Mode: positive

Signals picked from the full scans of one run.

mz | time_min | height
490.446 | 14.23 | 1.7e1
113.961 | 14.23 | 1.5e1
110.018 | 14.26 | 2.2e1
453.786 | 14.26 | 1.2e1
243.882 | 14.27 | 5.8e1
608.609 | 14.27 | 2.2e1
504.456 | 14.27 | 2.0e1
594.584 | 14.27 | 1.8e1
582.588 | 14.27 | 1.7e1
114.013 | 14.27 | 1.2e1
284.911 | 14.28 | 2.2e1
578.575 | 14.28 | 2.0e1
522.493 | 14.28 | 1.7e1
186.975 | 14.29 | 4.2e1
508.491 | 14.29 | 1.8e1
606.592 | 14.29 | 1.7e1
101.009 | 14.29 | 1.7e1
566.562 | 14.30 | 2.2e1
452.421 | 14.30 | 1.9e1
621.606 | 14.30 | 1.1e1
487.347 | 14.31 | 3.2e1
241.881 | 14.31 | 2.6e1
113.968 | 14.31 | 1.8e1
550.539 | 14.31 | 1.6e1
412.386 | 14.31 | 1.1e1
141.980 | 14.32 | 5.1e1
518.464 | 14.32 | 1.4e1
648.631 | 14.32 | 1.4e1
466.432 | 14.32 | 2.7e1
576.533 | 14.32 | 1.4e1
632.606 | 14.33 | 1.6e1
526.416 | 14.33 | 1.4e1
538.524 | 14.34 | 1.9e1
243.886 | 14.35 | 5.9e1
592.573 | 14.35 | 1.9e1
588.526 | 14.35 | 1.5e1
186.983 | 14.36 | 4.1e1
450.399 | 14.36 | 1.7e1
481.468 | 14.36 | 1.5e1
100.958 | 14.36 | 1.4e1
101.505 | 14.36 | 1.3e1
608.594 | 14.37 | 1.4e1
183.957 | 14.37 | 1.3e1
567.556 | 14.37 | 1.2e1
178.990 | 14.37 | 1.2e1
101.070 | 14.38 | 2.9e1
550.524 | 14.38 | 2.6e1
454.429 | 14.38 | 2.4e1
646.611 | 14.38 | 1.4e1
470.461 | 14.38 | 1.4e1
443.328 | 14.39 | 3.5e1
564.546 | 14.39 | 2.5e1
622.633 | 14.39 | 1.9e1
355.281 | 14.40 | 3.8e1
606.577 | 14.40 | 2.9e1
592.562 | 14.40 | 2.2e1
110.020 | 14.40 | 2.0e1
604.577 | 14.40 | 1.7e1
223.990 | 14.43 | 4.9e1
100.013 | 14.43 | 2.7e1
492.462 | 14.43 | 2.4e1
113.965 | 14.43 | 1.8e1
607.585 | 14.43 | 1.3e1
111.519 | 14.43 | 5.9e1
478.432 | 14.43 | 2.3e1
590.571 | 14.43 | 1.9e1
568.575 | 14.43 | 1.6e1
484.476 | 14.43 | 1.5e1
138.978 | 14.44 | 2.6e1
674.628 | 14.44 | 1.2e1
141.978 | 14.45 | 6.4e1
186.977 | 14.45 | 4.7e1
480.455 | 14.45 | 3.6e1
492.453 | 14.45 | 3.2e1
508.480 | 14.45 | 2.5e1
560.524 | 14.45 | 1.9e1
464.428 | 14.45 | 1.8e1
165.984 | 14.45 | 1.6e1
101.073 | 14.46 | 2.7e1
648.636 | 14.46 | 1.6e1
399.301 | 14.47 | 3.2e1
142.991 | 14.48 | 3.5e1
522.490 | 14.48 | 2.8e1
452.424 | 14.48 | 2.2e1
632.612 | 14.48 | 1.8e1
578.556 | 14.49 | 2.8e1
538.529 | 14.49 | 2.4e1
165.992 | 14.49 | 1.7e1
580.573 | 14.50 | 2.8e1
590.559 | 14.50 | 2.7e1
496.477 | 14.50 | 2.3e1
518.472 | 14.50 | 2.3e1
635.632 | 14.50 | 1.4e1
117.954 | 14.50 | 1.3e1
532.481 | 14.51 | 2.4e1
355.274 | 14.51 | 2.4e1
608.609 | 14.51 | 2.1e1
551.539 | 14.51 | 1.2e1
182.965 | 14.52 | 6.8e1
468.444 | 14.52 | 2.6e1
